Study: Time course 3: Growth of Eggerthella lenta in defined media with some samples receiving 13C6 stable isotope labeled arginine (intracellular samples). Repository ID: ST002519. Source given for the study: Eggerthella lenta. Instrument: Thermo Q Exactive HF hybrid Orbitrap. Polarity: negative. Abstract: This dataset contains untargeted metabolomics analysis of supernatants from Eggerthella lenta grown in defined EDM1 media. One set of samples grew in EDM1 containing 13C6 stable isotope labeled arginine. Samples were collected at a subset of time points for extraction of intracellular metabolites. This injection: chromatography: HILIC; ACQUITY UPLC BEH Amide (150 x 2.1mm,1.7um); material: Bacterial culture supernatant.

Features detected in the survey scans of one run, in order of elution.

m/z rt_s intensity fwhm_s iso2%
163.9083 262 1.2e4 52 -
127.0149 262 8.6e3 7 -
133.0122 262 1.2e4 7 -
136.8945 262 9.7e3 16 -
128.0617 262 9.2e3 43 -
100.9047 262 8.6e3 10 -
193.9268 262 7.5e3 5 -
191.8623 262 7.4e3 8 -
74.0248 262 6.9e3 10 -
189.8092 264 1.4e4 24 -
290.8540 264 1.1e4 56 -
193.0701 264 1.0e4 16 -
398.7949 264 8.1e3 15 -
184.9023 264 1.0e4 16 -
216.8174 265 1.2e4 26 -
235.9908 265 6.9e3 18 -
187.8887 266 1.3e4 98 -
333.8390 266 7.5e3 6 -
237.9306 267 1.5e4 57 -
352.8815 267 1.4e4 12 -
241.9137 267 1.3e4 15 -
100.0405 267 9.4e3 26 -
143.0350 267 1.0e4 19 -
165.0750 267 9.5e3 5 -
235.8597 267 7.8e3 47 -
242.9001 268 4.4e4 28 -
189.9063 268 1.3e4 77 -
194.9058 268 1.1e4 4 -
159.0664 268 1.0e4 34 -
174.8649 268 7.3e3 10 -
214.8923 269 2.3e4 27 -
260.9164 269 1.5e4 33 -
112.9903 269 1.3e4 34 -
168.9896 269 1.2e4 9 -
345.8198 269 1.2e4 45 -
501.7816 269 1.0e4 13 -
314.8177 269 9.7e3 70 -
240.8711 269 9.4e3 8 -
132.8396 269 8.4e3 16 -
305.8611 269 8.3e3 16 -
